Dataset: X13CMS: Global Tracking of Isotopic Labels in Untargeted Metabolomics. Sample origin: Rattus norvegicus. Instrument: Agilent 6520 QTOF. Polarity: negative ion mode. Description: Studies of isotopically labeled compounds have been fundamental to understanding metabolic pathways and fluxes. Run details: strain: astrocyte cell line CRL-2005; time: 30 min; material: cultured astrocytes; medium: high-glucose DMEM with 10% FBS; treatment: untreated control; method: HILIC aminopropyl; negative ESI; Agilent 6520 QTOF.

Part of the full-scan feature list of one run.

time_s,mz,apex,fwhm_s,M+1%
539,345.136,6.1e4,66,-
540,349.150,1.5e5,66,-
542,344.133,3.6e5,65,-
542,352.155,8.3e4,65,-
545,351.154,4.1e5,65,-
555,332.162,1.8e4,115,-
559,146.081,1.5e4,114,-
560,261.082,2.1e4,80,-
562,147.044,4.5e4,66,-
564,329.149,1.6e4,36,26
565,164.071,2.3e6,62,11
566,211.080,2.9e4,33,-
567,465.161,1.5e4,56,-
571,302.154,4.1e5,89,-
571,376.150,2.6e4,38,-
572,279.083,2.7e4,64,-
573,301.149,2.1e4,97,-
574,260.059,1.4e4,55,-
577,296.133,4.6e4,204,-
578,248.074,6.3e4,120,-
578,303.150,3.7e4,83,-
578,372.135,2.5e4,129,-
585,139.984,1.7e4,51,-
605,176.039,1.6e4,79,-
610,61.989,6.8e4,160,-
610,335.122,3.7e4,81,-
610,118.072,1.6e4,89,-
610,255.131,1.6e4,108,-
611,232.052,1.3e4,55,-
612,336.122,2.4e4,78,-
617,333.118,2.1e4,83,-
618,334.126,3.6e5,78,-
625,378.147,7.9e4,82,-
629,116.071,1.9e6,128,6
629,319.076,1.7e4,59,18
631,192.065,2.8e5,75,-
635,193.066,3.6e4,88,-
635,212.059,2.7e4,129,-
639,46.997,3.6e4,84,-
639,287.102,1.9e4,80,-
640,328.108,5.3e4,118,16
645,148.043,8.7e5,83,-
645,150.040,4.0e4,82,-
648,158.081,1.3e4,88,-
651,374.117,2.7e4,57,-
651,244.032,1.4e4,82,-
654,420.158,3.8e4,82,-
656,160.043,1.7e4,74,-
660,166.017,3.8e4,70,-
660,320.159,1.3e4,57,-
661,389.164,1.6e5,57,16
661,121.029,1.6e4,93,-
664,383.143,3.8e4,72,-
664,460.147,1.4e4,60,-
665,352.133,1.6e4,45,-
666,429.153,4.5e4,44,30
666,342.148,1.7e4,99,-
669,203.082,6.5e5,54,12
670,407.170,3.1e4,39,28
671,299.070,1.6e4,61,-
673,234.076,1.7e5,80,-
677,235.078,2.9e4,79,-
678,136.039,1.5e4,34,-
681,135.031,2.1e5,33,-
684,356.131,2.8e4,59,-
689,207.068,2.6e4,262,-
690,256.234,1.6e4,318,-
692,175.042,2.2e4,194,-
695,94.980,4.1e4,204,-
700,255.231,8.7e4,320,-
700,283.112,1.5e4,38,-
701,283.262,4.2e4,322,21
701,316.146,3.8e4,82,-
708,166.031,1.7e4,5,-
712,285.099,1.7e4,239,-
714,59.015,3.7e5,308,-
717,188.021,1.3e4,54,-
718,155.001,4.9e4,252,-
731,310.125,2.1e4,105,-
735,141.016,1.5e4,141,-
749,112.985,2.1e4,216,-
767,78.919,1.9e4,66,-
770,179.055,2.1e5,144,8
772,80.917,1.9e4,69,-
774,239.076,3.3e5,121,-
777,240.079,3.0e4,120,-
823,130.063,1.6e5,159,-
823,114.055,3.6e4,56,-
824,166.038,1.2e5,84,-
826,88.040,9.1e4,159,-
826,355.065,1.6e4,121,-
826,299.103,1.3e4,110,15
828,216.035,6.5e4,84,-
829,297.107,3.6e4,100,13
831,168.035,4.0e4,84,-
832,192.065,6.4e4,40,-
832,377.083,1.7e4,82,-
833,215.032,9.4e5,83,-
833,217.029,3.1e5,82,-
836,218.032,2.2e4,81,-
